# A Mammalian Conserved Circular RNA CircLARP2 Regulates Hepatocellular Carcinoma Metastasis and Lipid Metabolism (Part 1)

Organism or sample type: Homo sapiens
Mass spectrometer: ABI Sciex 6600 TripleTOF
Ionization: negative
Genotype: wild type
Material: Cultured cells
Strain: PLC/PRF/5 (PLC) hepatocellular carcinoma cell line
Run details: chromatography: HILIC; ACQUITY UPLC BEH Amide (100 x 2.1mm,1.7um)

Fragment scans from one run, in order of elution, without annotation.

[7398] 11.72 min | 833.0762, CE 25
peak_mz = 281.2496; 283.2653; 772.5897; 282.2529; 773.5917; 284.2686; 508.3429; 168.0428; 255.2341; 309.2804; 224.0699
RA = 100; 33; 20; 18; 16; 5; 4; 3; 2; 2; 1

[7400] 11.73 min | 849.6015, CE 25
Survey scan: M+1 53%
peak_mz = 281.2488; 301.9026; 282.2525; 303.2308; 407.6816; 494.6621; 397.8457
RA = 100; 48; 48; 41; 26; 25; 22

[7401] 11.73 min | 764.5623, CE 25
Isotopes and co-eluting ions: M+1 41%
peak_mz = 331.2658; 255.2340; 704.5648; 764.5636; 303.2352; 305.2495; 450.3002; 317.2494; 466.3343; 410.9671; 558.5099; 464.3133; 432.0008
RA = 100; 47; 22; 21; 19; 11; 10; 9; 4; 4; 4; 4; 4

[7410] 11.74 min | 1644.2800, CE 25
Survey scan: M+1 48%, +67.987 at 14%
peak_mz = 796.6448; 795.6421; 281.2498; 168.0430; 78.9580; 772.5838; 773.5903; 282.2544; 283.2656; 769.6307; 770.6326; 387.5887; 749.3317; 129.0226; 195.3315; 284.2710; 641.1142; 296.2755; 77.1978; 1306.4521; 112.9480; 122.8438; 124.6857
RA = 100; 97; 21; 16; 11; 9; 6; 5; 5; 4; 3; 2; 2; 2; 2; 2; 2; 2; 2; 2; 2; 1; 1

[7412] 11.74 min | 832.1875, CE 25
peak_mz = 281.2497; 772.5897; 283.2655; 508.3433; 168.0431; 309.2809; 255.2338; 224.0696; 490.3302
RA = 100; 41; 31; 5; 3; 2; 2; 1; 1

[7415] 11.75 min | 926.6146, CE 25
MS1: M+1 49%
peak_mz = 112.9849; 104.9026; 354.1263; 796.7932; 346.0129; 419.9088; 835.6230; 247.8928; 191.1467
RA = 100; 2; 2; 2; 2; 2; 2; 2; 2

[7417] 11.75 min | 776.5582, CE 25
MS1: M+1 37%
peak_mz = 329.2498; 255.2339; 776.5685; 253.2179; 716.5571; 303.2354; 464.3173; 283.2580; 282.2541; 281.2494; 331.2640; 285.2628; 357.2822; 284.2618; 213.7669; 269.2506; 446.3070; 241.2187; 287.2784; 231.2151; 140.0115; 105.0067
RA = 100; 33; 26; 17; 15; 14; 14; 14; 13; 12; 12; 10; 10; 7; 6; 6; 5; 4; 3; 3; 3; 2

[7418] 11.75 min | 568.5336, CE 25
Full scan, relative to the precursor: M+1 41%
peak_mz = 340.7339; 237.8887; 210.9649; 166.1880
RA = 100; 99; 94; 94

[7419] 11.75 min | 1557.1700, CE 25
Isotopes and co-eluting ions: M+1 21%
peak_mz = 305.2498; 283.2645; 306.2530; 769.5638; 768.5563; 284.2693; 480.3139; 281.2523; 469.0807; 1196.1160; 1171.2242; 78.9584; 255.2358; 236.3353; 250.7536; 163.9443; 208.9932; 454.5435; 140.0112; 243.0580; 98.4639; 106.6419; 276.1891; 300.0591; 89.8130
RA = 100; 28; 27; 24; 19; 8; 7; 5; 3; 3; 3; 2; 2; 2; 2; 2; 2; 2; 2; 2; 2; 2; 2; 2; 2

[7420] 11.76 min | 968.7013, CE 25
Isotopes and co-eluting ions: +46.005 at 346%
peak_mz = 112.9850; 89.0237; 101.0238; 968.7092; 113.0238; 179.0563; 119.0343; 161.0458; 644.6063; 143.0346; 806.6534; 788.6447; 131.0345; 180.9739; 85.0290; 97.0288; 221.0677; 261.0691; 232.1415; 96.9245; 145.9668; 76.8971
RA = 100; 84; 64; 59; 45; 36; 36; 29; 28; 19; 17; 11; 10; 10; 9; 6; 6; 6; 5; 5; 5; 5

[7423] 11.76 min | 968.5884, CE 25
peak_mz = 112.9850; 89.0236; 101.0237; 113.0236; 644.6052; 179.0554; 119.0346; 161.0455; 143.0347; 806.6588; 788.6396; 131.0344; 180.9731; 85.0287; 324.9041; 322.0548; 147.0657; 263.3012; 301.9617
RA = 100; 70; 61; 43; 33; 33; 31; 25; 21; 15; 11; 8; 8; 7; 7; 5; 5; 5; 5

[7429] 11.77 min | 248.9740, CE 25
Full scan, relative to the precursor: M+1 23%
peak_mz = 248.9740; 112.9068
RA = 100; 1

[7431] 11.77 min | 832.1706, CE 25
peak_mz = 281.2496; 772.5895; 283.2654; 508.3419; 255.2344; 168.0426; 309.2808; 224.0694; 253.2178
RA = 100; 34; 31; 4; 3; 3; 2; 2; 1

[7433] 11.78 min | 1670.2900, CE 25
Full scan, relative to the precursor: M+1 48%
peak_mz = 795.6431; 796.6443; 281.2486; 168.0429; 78.9584; 799.6075; 798.6106; 797.6445; 309.2807; 210.1786; 170.2298; 167.8984; 610.9791; 113.7028; 130.1173; 113.9426; 101.6440
RA = 100; 92; 25; 22; 14; 8; 8; 6; 6; 6; 6; 6; 5; 5; 5; 5; 5

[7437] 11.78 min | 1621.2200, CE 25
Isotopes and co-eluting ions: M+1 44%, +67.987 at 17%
peak_mz = 281.2497; 773.5921; 772.5897; 283.2653; 282.2530; 284.2677; 508.3431; 255.2345; 833.6103; 168.0432; 309.2807; 78.9581; 509.3501; 188.8858; 832.5948; 768.5406; 404.9002; 305.2485; 320.9387; 112.9452; 130.8353; 253.8322
RA = 100; 49; 49; 32; 25; 7; 5; 4; 3; 2; 2; 2; 1; 1; 1; 1; 1; 1; 1; 1; 1; 1

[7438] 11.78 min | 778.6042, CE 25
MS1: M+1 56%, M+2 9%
peak_mz = 255.2337; 718.5789; 329.2502; 241.2179; 269.2502; 480.3498; 466.3356; 330.2542; 303.2342; 448.3221; 462.3352; 285.2581; 494.3658; 256.2382; 106.9511
RA = 100; 54; 36; 21; 14; 5; 5; 3; 3; 2; 2; 2; 1; 1; 1

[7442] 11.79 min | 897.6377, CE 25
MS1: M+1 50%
peak_mz = 112.9849; 769.6268; 272.2969; 110.9325; 633.6730; 78.8741; 80.0174
RA = 100; 11; 4; 4; 3; 3; 3

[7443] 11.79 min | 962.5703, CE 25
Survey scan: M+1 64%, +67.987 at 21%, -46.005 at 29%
peak_mz = 174.9560; 146.9609; 118.9656; 529.9564; 338.1905; 471.0308; 489.7639; 204.8333; 180.9326; 262.2540
RA = 100; 32; 5; 4; 4; 3; 3; 3; 3; 3

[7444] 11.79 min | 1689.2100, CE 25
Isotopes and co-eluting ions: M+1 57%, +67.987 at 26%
peak_mz = 112.9849; 281.2513; 772.5966; 623.8659; 139.9137; 327.3157
RA = 100; 12; 8; 7; 6; 6

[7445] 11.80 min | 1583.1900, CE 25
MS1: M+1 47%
peak_mz = 305.2499; 283.2657; 306.2529; 768.5615; 769.5618; 331.2655; 284.2686; 281.2491; 480.3098; 794.5724; 279.2336; 727.5515; 140.0114; 481.3207; 301.8846; 122.9581; 217.8339; 332.2659; 95.1609; 110.4243; 197.8424; 150.0957; 95.3112
RA = 100; 49; 37; 30; 28; 16; 13; 11; 10; 9; 8; 6; 5; 4; 4; 4; 4; 4; 4; 4; 4; 4; 3

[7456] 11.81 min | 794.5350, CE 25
peak_mz = 331.2657; 283.2654; 305.2497; 309.2809; 281.2493; 279.2346; 726.5497; 480.3127; 140.0113; 307.2651; 196.0376; 287.2755; 506.3260; 78.9579; 462.3011; 303.2331; 255.2343; 277.2169
RA = 100; 38; 32; 12; 11; 10; 8; 5; 4; 4; 3; 3; 2; 2; 2; 2; 1; 1

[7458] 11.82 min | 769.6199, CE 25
peak_mz = 305.2498; 306.2531; 283.2654; 168.0429; 284.2686; 78.9582; 481.3152; 140.0114; 480.3105; 196.0376; 261.2604; 463.3012
RA = 100; 87; 37; 28; 26; 13; 7; 6; 5; 4; 2; 1

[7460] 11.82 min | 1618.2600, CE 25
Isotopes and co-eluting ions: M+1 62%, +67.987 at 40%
peak_mz = 769.6248; 770.6312; 281.2487; 168.0431; 772.5813; 78.9583; 970.6411; 283.2675; 108.8917; 129.2568; 112.3028; 152.2509
RA = 100; 88; 46; 14; 13; 13; 7; 7; 6; 6; 6; 6

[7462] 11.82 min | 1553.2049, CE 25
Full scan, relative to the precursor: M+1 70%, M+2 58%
peak_mz = 305.2504; 768.5552; 283.2666; 301.9029; 281.2483; 291.2339; 480.3115; 98.1418; 854.6691; 108.9329; 275.8825; 111.2478; 87.2921; 435.7471; 385.2645; 222.5408
RA = 100; 48; 26; 11; 9; 9; 7; 6; 6; 6; 6; 5; 5; 5; 5; 5

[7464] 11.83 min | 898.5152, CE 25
peak_mz = 112.9849; 898.5143; 564.2661; 305.2507; 435.2060; 770.6301; 586.2515; 423.4523; 298.0020; 388.3986; 113.9887; 622.3374; 283.2637; 833.6993; 232.1711
RA = 100; 36; 15; 12; 10; 9; 6; 5; 5; 5; 4; 4; 4; 4; 3

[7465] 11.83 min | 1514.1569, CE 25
peak_mz = 281.2494; 279.2341; 726.5464; 307.2645; 305.2504; 700.5308; 283.2613; 613.8252; 746.3464; 222.4655; 126.8462; 87.7774; 421.8163
RA = 100; 59; 55; 35; 22; 21; 10; 10; 10; 8; 8; 8; 8

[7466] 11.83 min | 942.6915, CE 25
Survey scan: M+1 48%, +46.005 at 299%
peak_mz = 89.0236; 942.6993; 101.0239; 179.0562; 113.0236; 119.0344; 143.0346; 161.0451; 618.5916; 780.6406; 213.8479; 936.8962; 762.6385; 539.7469; 138.1276; 177.1624; 106.9891
RA = 100; 94; 84; 63; 56; 54; 37; 35; 30; 28; 20; 20; 19; 17; 17; 16; 15

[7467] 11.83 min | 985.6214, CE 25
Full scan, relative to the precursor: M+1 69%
peak_mz = 174.9561; 146.9608; 217.8378; 598.4370; 102.9558; 564.2401; 95.9949
RA = 100; 25; 11; 8; 8; 7; 7

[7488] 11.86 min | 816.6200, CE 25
peak_mz = 729.5487; 281.2495; 152.9956; 311.2968; 283.2648; 756.5941; 78.9582; 447.2907; 279.2337; 339.3288; 419.2575; 307.2652; 475.3217; 309.2814; 465.3035; 357.2820; 437.2674; 253.2188; 417.2446; 389.2115; 96.9689; 355.2669; 281.2823; 493.3282; 445.2733; 282.2515; 436.1191; 337.3148; 255.2332; 391.2263; 180.9750; 210.7511; 202.0210
RA = 100; 90; 77; 69; 57; 53; 39; 37; 36; 35; 28; 22; 20; 16; 15; 14; 13; 13; 10; 7; 7; 6; 6; 6; 4; 4; 4; 4; 4; 3; 3; 3; 3

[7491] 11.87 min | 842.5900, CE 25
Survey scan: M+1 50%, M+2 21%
peak_mz = 305.2498; 337.3126; 782.6114; 755.5637; 152.9954; 333.2813; 473.3054; 281.2499; 78.9582; 283.2658; 842.5989; 419.2579; 365.3433; 491.3182; 417.2427; 307.2657; 335.2957; 494.3626; 501.3345; 253.2184; 466.3351; 437.2697; 96.9690; 471.2963; 476.3589; 519.3464; 306.2531; 783.8519; 596.8369; 722.4192; 530.2885; 80.0042
RA = 100; 66; 63; 57; 55; 48; 34; 31; 26; 22; 15; 15; 13; 13; 12; 10; 10; 8; 7; 6; 5; 4; 3; 3; 2; 2; 2; 2; 2; 2; 1; 1

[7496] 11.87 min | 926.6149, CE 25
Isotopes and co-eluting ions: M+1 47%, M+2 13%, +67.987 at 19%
peak_mz = 112.9850; 357.2816; 798.6100; 411.0519; 416.7780
RA = 100; 2; 2; 2; 1

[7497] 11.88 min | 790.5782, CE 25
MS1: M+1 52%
peak_mz = 357.2812; 281.2497; 255.2338; 730.5778; 329.2502; 790.5795; 450.3016; 253.2176; 478.3332; 327.2349; 432.2914; 283.2645; 466.3321; 267.2330; 492.3509; 78.9583; 285.2606; 269.2482; 329.2943; 140.0117; 313.2922; 282.2509; 474.3386; 284.2680; 275.8160; 423.1585; 152.9955; 316.2997; 286.7387
RA = 100; 48; 46; 37; 34; 24; 9; 7; 5; 4; 4; 4; 4; 3; 3; 3; 2; 2; 2; 2; 2; 1; 1; 1; 1; 1; 1; 1; 1

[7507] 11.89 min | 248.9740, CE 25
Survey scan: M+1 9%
peak_mz = 248.9740; 112.9849; 169.1247
RA = 100; 8; 1

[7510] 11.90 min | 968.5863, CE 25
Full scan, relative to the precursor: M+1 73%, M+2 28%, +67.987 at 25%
peak_mz = 112.9848; 89.0237; 101.0235; 113.0239; 179.0558; 301.8974; 119.0344; 161.0454; 644.6003; 180.9725; 806.6520; 143.0346; 682.2534; 283.9296; 437.4572; 635.9022
RA = 100; 29; 24; 19; 12; 10; 10; 8; 8; 7; 6; 6; 6; 5; 5; 5

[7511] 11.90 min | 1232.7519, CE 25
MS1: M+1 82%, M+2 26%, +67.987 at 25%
peak_mz = 112.9850; 179.0569; 658.6601; 352.0092; 943.6940; 83.9114; 604.6732; 390.7297
RA = 100; 44; 34; 34; 34; 31; 30; 29

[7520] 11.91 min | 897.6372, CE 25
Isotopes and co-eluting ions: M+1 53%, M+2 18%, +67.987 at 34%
peak_mz = 112.9849; 769.6311; 285.7310; 92.0044; 355.9615
RA = 100; 12; 5; 4; 4

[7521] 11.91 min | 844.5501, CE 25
peak_mz = 329.2501; 776.5624; 281.2494; 784.6019; 285.2589; 464.3174; 757.5632; 152.9955; 327.2352; 295.2657; 337.3124; 301.2193; 534.2531; 306.2529; 338.3171; 78.9582; 305.2504; 446.3102; 283.2429; 333.2808; 334.2836; 267.2372; 335.2885; 231.2135; 307.2575; 339.3210; 492.3325; 140.0110; 196.0396; 138.1743; 242.0199; 768.0457; 387.9340
RA = 100; 43; 32; 23; 21; 17; 14; 13; 12; 11; 11; 9; 9; 8; 8; 8; 8; 8; 7; 5; 5; 5; 5; 4; 4; 4; 4; 3; 3; 3; 3; 3; 3

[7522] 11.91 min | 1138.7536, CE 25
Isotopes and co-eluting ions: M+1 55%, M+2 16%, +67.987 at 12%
peak_mz = 161.0454; 1092.7417; 179.0558; 101.0237; 89.0237; 221.0682; 143.0349; 768.6376; 642.8367; 182.2069; 247.2795; 113.0244; 259.9995; 483.4835; 99.8821; 344.6596; 171.9432; 104.9660
RA = 100; 98; 96; 86; 84; 57; 45; 34; 33; 30; 30; 30; 29; 29; 27; 27; 27; 25

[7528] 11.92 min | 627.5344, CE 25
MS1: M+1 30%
peak_mz = 139.1383; 376.7635; 183.1497; 149.8457; 236.0157
RA = 100; 95; 95; 78; 75

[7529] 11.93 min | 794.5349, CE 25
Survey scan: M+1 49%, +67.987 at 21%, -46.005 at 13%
peak_mz = 307.2657; 726.5475; 281.2499; 279.2344; 331.2663; 303.2339; 305.2498; 283.2663; 436.2865; 321.2823; 309.2812; 311.2953; 418.2785; 140.0121; 744.5714; 301.9564; 477.4067; 255.2338; 335.2974; 174.1557; 363.4371; 267.7653; 321.1883; 192.0214; 154.9414; 75.9575
RA = 100; 58; 58; 58; 43; 28; 27; 20; 13; 11; 10; 10; 5; 4; 4; 4; 4; 3; 3; 3; 3; 3; 3; 3; 3; 3
